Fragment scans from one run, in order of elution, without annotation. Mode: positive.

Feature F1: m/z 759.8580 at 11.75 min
# MZ,height
117.0947,4
157.1262,4
409.2697,6
438.2924,4
460.3068,5
467.3107,6
489.3241,4
496.3304,4
518.3437,4
525.3537,5
547.3665,4
679.4565,3
737.5026,4
740.1759,10
740.5136,9
740.8458,6
756.4983,4
759.8588,100

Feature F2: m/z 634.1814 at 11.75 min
# MZ,height
90.9810,4
99.0860,3
158.9684,7
226.9552,25
395.2547,3
461.2920,3
467.3116,4
468.3063,3
496.3290,3
518.3484,3
547.3644,3
548.8586,3
554.3747,3
630.9216,3
631.1801,3
631.4070,10
632.4108,3
634.1792,100

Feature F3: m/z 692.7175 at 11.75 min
# MZ,height
117.0951,7
175.1373,6
226.9540,6
389.2513,5
438.2933,6
467.3113,6
489.3235,6
504.3282,6
526.3455,7
533.3506,5
577.3754,6
606.3990,6
678.4617,6
689.2130,12
689.4636,21
689.7165,11
690.4739,6
692.7170,100

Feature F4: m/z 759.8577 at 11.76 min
# MZ,height
117.0948,6
380.2472,4
389.2555,3
402.2646,3
409.2685,4
431.2809,4
438.2930,4
460.3044,5
467.3102,5
489.3259,5
496.3352,3
505.3353,3
518.3458,3
525.3535,4
547.3641,4
740.1793,6
740.5101,7
759.8586,100

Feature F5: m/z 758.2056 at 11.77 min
# MZ,height
117.0945,37
389.2533,35
402.2622,33
431.2838,43
438.2917,33
447.2957,42
460.3066,43
467.3156,37
489.3251,42
679.4595,44
723.4897,34
737.5053,39
740.5145,46
754.8548,88
755.1862,100
755.5190,79
755.8550,38
756.4966,43

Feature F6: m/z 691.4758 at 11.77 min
# MZ,height
99.0843,23
117.0948,44
226.9561,22
409.2689,23
438.2834,31
467.3097,26
489.3211,24
497.8255,21
525.3551,21
554.3771,27
555.8690,22
670.9532,23
688.7239,21
688.9616,76
689.2156,100
689.4625,99
689.7142,50
691.4761,43

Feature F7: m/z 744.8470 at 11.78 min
# MZ,height
380.2491,6
409.2719,8
438.2917,10
447.2945,7
467.3132,11
496.3315,7
525.3548,7
554.3750,6
679.4631,6
725.5024,48
725.8358,47
726.1681,27
726.5022,13
737.5043,7
741.1803,23
741.5147,14
741.8499,7
744.8489,100

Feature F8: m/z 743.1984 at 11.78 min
# MZ,height
389.2545,4
409.2699,6
438.2929,7
447.2950,6
467.3128,7
496.3314,6
505.3380,5
563.3762,4
679.4604,5
725.5020,22
725.8375,21
726.1718,10
737.5052,7
740.1759,71
740.5104,100
740.8455,62
741.1803,33
741.5159,13

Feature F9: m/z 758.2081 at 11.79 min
# MZ,height
117.0956,88
175.1366,60
402.2634,60
409.2695,72
431.2832,69
433.2799,56
438.2930,58
447.2964,63
460.3081,75
467.3128,65
489.3259,72
496.3323,56
679.4626,63
723.4887,72
737.5059,72
754.8532,83
755.1891,100
755.5208,67

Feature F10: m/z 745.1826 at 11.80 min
# MZ,height
380.2505,6
389.2531,6
409.2704,8
438.2906,9
447.2958,8
467.3116,8
467.8160,6
496.3316,8
505.3397,7
525.3547,6
563.3810,5
679.4609,6
725.5010,25
725.8372,27
726.1707,16
726.5040,8
737.5055,6
745.1839,100

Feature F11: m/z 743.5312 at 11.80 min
# MZ,height
409.2708,9
438.2896,14
447.2957,9
467.3119,11
496.3336,10
525.3553,7
563.3793,7
621.4235,8
679.4651,8
725.5018,30
725.8361,26
726.1702,17
737.5066,12
740.1779,61
740.5110,100
740.8463,56
741.1816,37
741.5159,13

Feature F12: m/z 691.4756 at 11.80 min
# MZ,height
117.0963,61
175.1360,52
417.2702,41
439.2814,35
446.2930,35
467.3101,48
496.3335,31
505.3289,31
525.3547,34
554.3744,39
612.4174,31
670.9548,44
679.4625,34
688.9610,80
689.2101,88
689.4550,79
689.7114,41
691.4722,100

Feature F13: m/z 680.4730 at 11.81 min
# MZ,height
117.0960,25
409.2722,21
467.3111,20
504.3341,19
511.3441,19
519.8362,17
533.8588,18
554.3746,23
583.3954,17
591.3948,24
613.4076,19
677.4117,84
677.9548,72
678.2071,100
678.4547,79
678.7015,44
678.9580,38
680.4667,35

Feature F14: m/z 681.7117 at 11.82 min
# MZ,height
117.0941,5
388.2450,4
395.2573,4
417.2657,4
431.2784,5
439.2831,4
467.3109,4
511.3385,5
525.3582,5
526.3411,4
533.3552,5
562.3752,4
678.2079,15
678.4571,10
678.7127,5
678.9607,5
679.4573,6
681.7104,100

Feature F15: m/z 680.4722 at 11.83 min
# MZ,height
117.0943,18
133.0890,16
157.1257,16
175.1356,16
424.2768,17
489.3275,15
504.3268,17
547.3712,16
570.3770,17
677.2245,17
677.4121,100
677.7065,26
677.9549,56
678.2052,95
678.4503,53
678.7069,47
678.9594,16
680.4650,23

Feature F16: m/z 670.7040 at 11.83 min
# MZ,height
117.0952,6
226.9555,8
388.2494,4
417.2689,5
424.2745,5
438.2906,5
446.2913,4
453.2905,5
467.3120,5
533.3478,6
548.3552,4
598.3990,5
666.9598,7
667.2013,24
667.4521,32
667.7015,23
667.9503,9
670.7053,100

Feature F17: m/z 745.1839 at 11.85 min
# MZ,height
389.2538,5
409.2710,6
438.2911,8
447.2953,7
467.3125,8
467.8130,5
496.3336,8
505.3380,5
525.3560,6
554.3761,4
563.3788,5
621.4205,5
679.4645,5
725.5009,9
725.8367,9
726.1708,5
737.5049,7
745.1844,100

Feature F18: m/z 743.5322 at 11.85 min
# MZ,height
117.0964,27
409.2714,34
438.2922,40
447.2958,41
467.3131,41
496.3335,33
505.3392,33
525.3556,30
554.3741,29
621.4225,27
679.4648,29
725.5010,30
725.8342,31
737.5063,34
740.1764,61
740.5106,100
740.8481,63
741.1812,30

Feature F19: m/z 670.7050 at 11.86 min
# MZ,height
87.0504,5
99.0846,4
403.2584,5
417.2655,4
439.2850,4
446.2941,4
475.3039,7
490.3183,5
504.3292,5
533.3498,5
569.3818,5
627.4247,4
666.9555,8
667.2027,19
667.4507,18
667.7032,12
667.9560,5
670.7046,100

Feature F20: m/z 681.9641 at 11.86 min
# MZ,height
99.0844,6
117.0950,6
373.2408,5
410.2647,5
417.2665,7
467.3106,6
482.3187,6
496.3387,8
504.3315,8
505.3399,5
525.3572,9
540.3553,6
554.3712,7
678.4089,6
678.4537,11
678.9583,6
679.4624,13
681.9630,100

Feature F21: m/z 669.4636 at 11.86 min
# MZ,height
158.9677,17
226.9561,25
417.2695,12
446.2888,10
447.2867,10
461.2950,12
591.3921,10
665.9620,43
666.2087,66
666.4597,64
666.7130,35
666.7754,10
666.9556,72
667.2002,100
667.4516,89
667.7032,34
667.7893,15
667.9539,22

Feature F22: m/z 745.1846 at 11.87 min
# MZ,height
117.0957,4
380.2502,5
389.2547,4
409.2710,7
438.2922,8
447.2976,5
467.3133,8
496.3340,8
505.3386,5
525.3574,6
554.3760,4
563.3823,5
621.4232,4
679.4641,6
725.5048,4
725.8358,4
737.5067,6
745.1856,100

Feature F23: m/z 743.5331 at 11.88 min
# MZ,height
175.1377,36
380.2516,41
389.2539,48
409.2722,63
438.2925,67
447.2969,64
467.3134,79
496.3354,58
496.8355,37
505.3374,50
525.3551,59
563.3787,44
621.4216,48
679.4626,62
737.5074,61
740.1800,53
740.5078,100
740.8465,52

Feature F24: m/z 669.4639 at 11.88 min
# MZ,height
158.9689,18
226.9573,32
424.2767,15
447.2962,12
475.2986,12
482.3159,16
577.3823,12
613.9099,11
656.2003,12
665.9641,48
666.2128,70
666.4618,62
666.7125,42
666.9543,84
667.2060,100
667.4508,82
667.7033,48
667.9453,20

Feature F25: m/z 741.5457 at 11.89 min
# MZ,height
117.0957,49
380.2509,63
389.2563,61
409.2722,73
438.2911,97
438.7952,43
447.2976,79
467.3145,100
467.8148,57
496.3344,78
496.8369,46
505.3369,55
525.3541,66
554.3784,61
563.3811,50
621.4222,61
679.4651,68
737.5076,73

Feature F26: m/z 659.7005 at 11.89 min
# MZ,height
409.2730,5
417.2664,8
424.2764,5
482.3225,7
496.3385,5
511.3451,5
525.3546,5
526.3428,5
562.8875,5
569.3849,5
569.8830,5
645.2023,5
655.9421,7
656.1950,49
656.4457,35
656.6948,27
656.9476,11
659.6993,100

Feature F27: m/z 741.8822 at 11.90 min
# MZ,height
117.0960,38
380.2506,42
389.2546,44
409.2721,75
438.2926,100
438.7953,37
447.2969,60
467.3137,84
467.8146,45
496.3340,79
496.8362,38
505.3394,59
525.3566,62
554.3768,44
563.3816,43
621.4242,55
679.4642,58
737.5076,58

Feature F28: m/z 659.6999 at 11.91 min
# MZ,height
117.0939,4
417.2706,6
453.2955,5
475.3138,6
497.3323,5
504.3279,7
554.8843,5
555.3660,4
562.3723,4
569.8857,6
591.3922,4
627.4138,4
656.1960,27
656.4450,26
656.6948,20
656.9475,10
657.4583,4
659.6987,100

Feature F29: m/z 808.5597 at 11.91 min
# MZ,height
117.0968,5
233.1784,4
409.2700,4
417.2682,4
438.2948,5
475.3069,4
475.8133,3
504.3336,4
505.3309,3
563.3790,4
737.5065,4
744.8497,3
745.1884,4
759.5272,7
759.8602,10
760.1974,5
795.5508,3
808.5607,100

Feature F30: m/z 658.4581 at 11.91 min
# MZ,height
175.1358,9
366.2366,8
409.2721,10
410.2574,8
438.2933,8
446.2864,9
447.2949,13
496.3350,11
504.3280,8
511.3354,8
525.3542,9
555.3759,9
569.3858,9
655.9442,55
656.1951,100
656.4459,71
656.6951,42
656.9573,12

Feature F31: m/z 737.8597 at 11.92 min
# MZ,height
117.0957,97
157.1271,46
175.1371,58
380.2513,74
389.2560,78
409.2709,100
438.2946,84
447.2953,83
467.3128,91
467.8156,44
496.3362,83
505.3393,100
525.3558,80
554.3779,59
563.3795,75
583.3996,49
621.4240,79
679.4651,87

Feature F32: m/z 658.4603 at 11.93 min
# MZ,height
403.2575,11
409.2723,14
417.2676,12
453.3029,16
467.3175,13
467.8127,11
496.3336,13
511.3366,14
518.3469,11
555.3705,13
569.8826,10
591.3993,13
605.4125,10
655.9415,65
656.1944,100
656.4454,86
656.6980,47
656.9479,19

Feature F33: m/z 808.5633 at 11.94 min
# MZ,height
417.2695,3
438.2917,4
446.2906,3
447.2963,3
460.3048,3
467.3108,4
475.3096,3
496.3336,3
504.3375,6
533.3519,3
533.8555,3
744.8473,4
745.1855,4
759.5270,3
759.8611,6
760.1949,4
795.5464,4
808.5609,100

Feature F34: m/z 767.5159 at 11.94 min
# MZ,height
226.9554,7
744.8513,73
745.0859,4
745.1871,100
745.5184,63
745.8551,37
746.1920,12
746.5217,6
763.8523,12
764.1901,17
764.5262,14
764.8589,8
765.1942,7
765.5246,4

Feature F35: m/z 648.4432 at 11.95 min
# MZ,height
158.9680,8
395.2579,7
402.2697,7
409.2712,7
447.2930,7
489.3255,6
496.3217,6
496.8373,8
518.3455,9
644.9343,44
645.1867,73
645.4369,87
645.6921,38
645.9369,24
646.1987,8
646.4368,19
646.9352,21
648.4441,100

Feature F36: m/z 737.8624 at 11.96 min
# MZ,height
117.0963,72
157.1257,40
175.1371,52
233.1806,46
380.2520,73
389.2570,75
409.2729,85
438.2925,100
438.7974,37
447.2966,83
467.3147,92
496.3340,83
505.3397,71
525.3587,67
554.3810,64
563.3826,81
621.4238,72
679.4688,70

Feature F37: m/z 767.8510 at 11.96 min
# MZ,height
226.9561,9
744.8527,100
745.1871,93
745.5193,69
745.8542,37
746.1900,12
746.5242,7
764.1943,15
764.5315,16
764.8657,10
765.1985,6
765.5227,5

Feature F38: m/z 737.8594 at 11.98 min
# MZ,height
99.0855,37
117.0962,80
175.1375,72
186.1288,41
380.2525,49
389.2560,67
409.2717,79
438.2946,90
447.2982,97
467.3140,100
496.3365,80
505.3394,70
525.3578,55
554.3773,48
563.3828,65
583.3983,37
621.4243,57
679.4679,73

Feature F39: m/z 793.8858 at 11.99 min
# MZ,height
117.0951,5
157.1263,4
186.1307,3
424.2791,4
438.2957,6
453.2979,4
467.3177,4
482.3189,4
511.3380,5
540.3586,4
569.3798,4
737.5054,4
744.8531,13
745.1915,13
745.5195,8
745.8584,4
774.5352,3
793.8855,100

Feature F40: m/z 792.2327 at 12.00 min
# MZ,height
117.0966,27
175.1374,34
424.2763,33
438.2943,34
453.2991,24
467.3183,24
482.3183,31
511.3454,29
540.3588,36
679.4739,22
744.8526,100
745.1901,93
745.5195,77
745.8622,37
788.8815,35
789.2124,41
789.5456,39
789.8876,30

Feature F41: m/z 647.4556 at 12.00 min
# MZ,height
117.0971,9
395.2571,8
417.2681,11
438.2996,16
467.3169,7
489.3313,9
496.3349,10
511.3399,9
525.3644,8
548.8729,7
576.3945,8
577.3818,9
584.3854,9
644.9376,63
645.1894,100
645.4395,69
645.6957,47
645.9460,27

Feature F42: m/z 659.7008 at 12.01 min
# MZ,height
117.0961,4
409.2710,4
431.2882,3
439.2831,3
447.2984,3
467.3147,5
483.3093,3
496.3358,3
525.3563,5
547.3707,3
554.3798,3
570.3773,4
621.4373,5
641.4331,3
656.1956,4
656.4484,3
656.6919,3
659.7004,100

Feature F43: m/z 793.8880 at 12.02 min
# MZ,height
117.0958,5
409.2765,4
424.2796,4
438.2934,4
447.2965,3
453.3003,4
467.3143,4
482.3214,5
496.3358,3
511.3415,4
569.3830,3
583.4004,3
679.4678,3
744.8554,9
745.1868,13
745.5241,7
745.8533,3
793.8870,100

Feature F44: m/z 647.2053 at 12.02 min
# MZ,height
117.0952,12
133.0918,13
373.2434,12
409.2730,24
429.2859,12
431.2890,16
432.2867,13
447.2994,15
467.3202,15
467.8205,12
496.3363,18
519.3406,12
525.3580,14
554.3832,26
644.9359,56
645.1910,100
645.4427,80
645.6930,39

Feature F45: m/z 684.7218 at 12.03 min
# MZ,height
670.4551,10
670.7059,12
670.9637,7
680.9792,4
681.2320,4
681.4632,62
681.7154,100
681.9657,77
682.2162,50
682.4689,23
682.7200,9
682.9684,5
684.7235,35

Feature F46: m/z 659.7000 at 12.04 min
# MZ,height
117.0944,4
175.1374,4
380.2525,3
431.2821,3
438.2921,5
447.2998,4
453.2977,3
489.3272,3
496.3369,5
511.3359,3
518.3484,4
525.3568,6
525.8597,3
541.3566,3
583.3973,4
621.4232,3
656.4455,3
659.6992,100

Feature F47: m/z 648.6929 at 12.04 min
# MZ,height
402.2634,3
409.2699,4
431.2933,3
438.2892,4
467.3136,4
489.3278,3
496.3393,3
511.3389,4
525.3515,3
525.8566,3
554.3772,3
637.4252,3
645.1885,11
645.4340,5
645.6842,6
646.4321,7
646.9392,3
648.6920,100

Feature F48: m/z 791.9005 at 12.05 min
# MZ,height
117.0955,79
175.1359,35
186.1276,38
395.2530,35
409.2714,40
424.2814,42
438.2941,37
453.2956,37
467.3131,40
482.3173,40
496.3335,37
505.3330,40
511.3372,47
525.3528,34
709.4743,41
744.8545,77
745.1857,100
745.5204,64

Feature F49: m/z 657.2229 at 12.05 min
# MZ,height
117.0961,43
133.0897,43
367.2277,45
380.2484,55
389.2535,53
409.2709,50
453.3000,43
467.3153,100
467.8198,56
489.3275,42
496.3333,43
518.3445,41
525.3572,91
548.3649,44
554.3752,74
583.3921,44
621.4273,43
653.4152,43

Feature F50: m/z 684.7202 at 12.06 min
# MZ,height
117.0949,5
438.2945,5
467.3140,5
670.4529,10
670.7040,15
670.9606,10
671.2050,6
680.9720,6
681.2232,8
681.4634,55
681.7128,100
681.9640,91
682.2136,58
682.4623,24
682.7158,6
682.9700,5
684.7239,48

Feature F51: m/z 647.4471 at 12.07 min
# MZ,height
409.2682,27
438.2902,25
447.2943,26
460.3063,28
467.3167,41
490.3276,25
496.3285,36
518.8509,27
519.3416,25
525.3572,28
525.8594,30
548.3582,28
554.3740,25
606.4057,24
644.9310,70
645.1859,100
645.4394,60
645.6877,46

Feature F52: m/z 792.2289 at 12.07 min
# MZ,height
117.0959,57
175.1364,61
395.2525,49
409.2697,50
424.2761,53
447.2943,46
453.2949,57
482.3165,53
496.3337,61
525.3560,52
540.3585,74
569.3774,49
679.4656,54
744.8471,100
745.1846,80
745.5197,86
745.8481,45
767.5208,49

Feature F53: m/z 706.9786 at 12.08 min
# MZ,height
117.0958,10
133.0901,11
175.1353,11
226.9543,10
461.2913,10
468.3006,12
526.3491,14
670.9547,11
671.4455,10
692.7119,17
692.9594,12
703.4667,17
703.7230,35
703.9715,32
704.2219,17
704.4652,13
705.4775,12
706.9780,100

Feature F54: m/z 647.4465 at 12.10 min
# MZ,height
117.0946,60
175.1358,54
409.2687,91
431.2830,72
438.2886,70
447.2935,51
467.3167,80
467.8148,55
496.3306,67
525.3578,72
554.3718,67
576.3855,57
577.3835,51
612.4150,47
644.9343,100
645.1771,79
645.4395,60
645.6843,61

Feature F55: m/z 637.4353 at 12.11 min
# MZ,height
87.0493,6
117.0941,5
158.9667,12
226.9539,18
409.2747,6
438.2899,5
447.2960,5
467.3100,10
489.3314,5
496.3317,5
497.3279,5
554.3730,8
633.9243,10
634.1761,18
634.4287,17
634.6876,10
634.9246,6
637.4332,100

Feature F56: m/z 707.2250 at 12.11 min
# MZ,height
99.0852,8
117.0958,7
338.2042,7
439.2830,6
475.3095,9
497.3251,6
505.3257,7
555.3598,6
679.4521,6
686.4410,6
695.4686,9
703.7200,18
703.9680,13
704.2256,10
704.4693,13
704.9698,11
705.4750,13
707.2277,100

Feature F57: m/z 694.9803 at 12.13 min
# MZ,height
117.0944,30
226.9532,27
380.2436,17
409.2716,18
447.2989,15
467.3076,21
526.3440,18
599.3912,18
621.4279,18
691.4691,49
691.7217,56
691.9805,48
692.2319,42
692.4705,100
692.7158,98
692.9642,98
693.2172,57
693.4744,26

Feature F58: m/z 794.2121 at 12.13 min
# MZ,height
117.0950,6
409.2674,7
424.2752,6
438.2931,7
447.2933,5
453.2946,8
467.3109,6
482.3161,7
496.3341,5
511.3374,5
511.8362,5
540.3618,5
569.3808,5
744.8446,8
745.1791,10
745.5174,6
767.5148,5
794.2144,100

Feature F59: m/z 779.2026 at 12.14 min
# MZ,height
117.0949,6
175.1365,4
389.2536,4
402.2620,5
409.2668,6
431.2823,6
433.2791,4
438.2892,5
460.3015,6
467.3120,6
489.3222,5
496.3325,4
505.3320,5
518.3459,6
525.3522,5
679.4563,5
737.4976,4
779.2039,100

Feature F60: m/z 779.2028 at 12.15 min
# MZ,height
117.0951,7
175.1352,6
380.2472,6
389.2518,4
409.2700,6
431.2820,7
438.2882,7
460.3023,7
467.3132,8
489.3211,7
496.3318,6
505.3361,5
518.3426,6
525.3513,5
576.3820,4
621.4156,5
723.4815,5
779.2029,100

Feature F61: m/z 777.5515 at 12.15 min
# MZ,height
117.0954,100
175.1350,87
402.2581,66
431.2828,80
438.2888,90
447.2927,73
460.3030,94
467.3095,72
489.3221,68
505.3326,73
518.3411,75
525.3543,64
547.3639,72
583.3944,68
621.4156,65
679.4630,84
737.5010,66
774.5325,83

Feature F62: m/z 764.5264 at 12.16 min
# MZ,height
117.0941,9
380.2481,8
389.2535,7
409.2700,8
438.2898,13
447.2947,8
467.3090,11
496.3315,10
505.3376,8
525.3525,14
554.3734,8
679.4619,9
737.4993,9
744.8461,22
745.1815,23
745.5158,16
745.8476,8
764.5284,100

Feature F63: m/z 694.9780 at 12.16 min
# MZ,height
117.0945,49
175.1376,29
409.2689,24
447.2968,25
468.3002,31
504.3244,25
519.3341,25
577.3795,30
681.7067,30
691.4706,61
691.7217,92
691.9705,69
692.2308,54
692.4670,94
692.7131,100
692.9648,91
693.2184,51
693.4684,31

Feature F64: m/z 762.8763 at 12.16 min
# MZ,height
380.2473,13
438.2902,14
447.2976,13
467.3103,17
496.3316,13
505.3355,16
525.3528,15
563.3723,13
621.4179,13
679.4557,13
744.8478,24
745.1779,27
745.5131,14
759.5208,70
759.8566,100
760.1909,65
760.5240,39
760.8561,16

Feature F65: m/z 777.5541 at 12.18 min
# MZ,height
117.0953,100
175.1362,80
233.1775,60
409.2708,88
431.2846,96
438.2872,71
447.2947,71
460.3047,87
467.3118,90
489.3252,92
505.3358,61
518.3475,60
547.3664,75
563.3809,67
621.4175,63
679.4594,73
737.5040,64
774.5308,73

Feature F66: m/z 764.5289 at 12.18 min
# MZ,height
117.0943,8
175.1356,6
409.2690,8
438.2909,11
447.2926,10
467.3127,11
496.3302,11
496.8341,7
505.3357,7
525.3549,10
554.3728,7
621.4213,7
679.4641,6
737.5024,8
744.8489,18
745.1833,14
745.5183,11
764.5292,100

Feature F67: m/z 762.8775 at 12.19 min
# MZ,height
117.0945,17
175.1357,21
409.2694,17
438.2905,21
447.2963,17
467.3118,19
496.3326,23
505.3369,17
554.3734,16
679.4608,17
737.5020,25
744.8448,25
745.1836,22
759.5232,62
759.8550,100
760.1919,69
760.5260,40
760.8597,16

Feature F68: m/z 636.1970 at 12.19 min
# MZ,height
117.0945,65
158.9695,51
226.9548,65
390.8556,45
409.2708,41
438.2875,55
447.2954,49
467.3053,100
468.3135,43
489.3253,40
496.3317,57
497.3264,48
525.3550,43
525.8593,45
554.8826,77
555.3729,45
633.9267,49
634.1751,81

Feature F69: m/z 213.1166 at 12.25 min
# MZ,height
146.0855,5
173.1003,11
213.1178,100

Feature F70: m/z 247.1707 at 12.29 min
# MZ,height
83.0656,5
107.0635,8
124.0910,100
125.0945,6
148.0903,28
165.1178,11

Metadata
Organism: Mus musculus
Mass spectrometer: impact
Method: LC-MS C18 positive ESI, maXis Impact
Treatment: uninfected control
Latitude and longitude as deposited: 32.84 N, 117.26 W
Health: healthy
Extract: 50% methanol
Material: feces
Infection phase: post
Time: day 10 post-infection
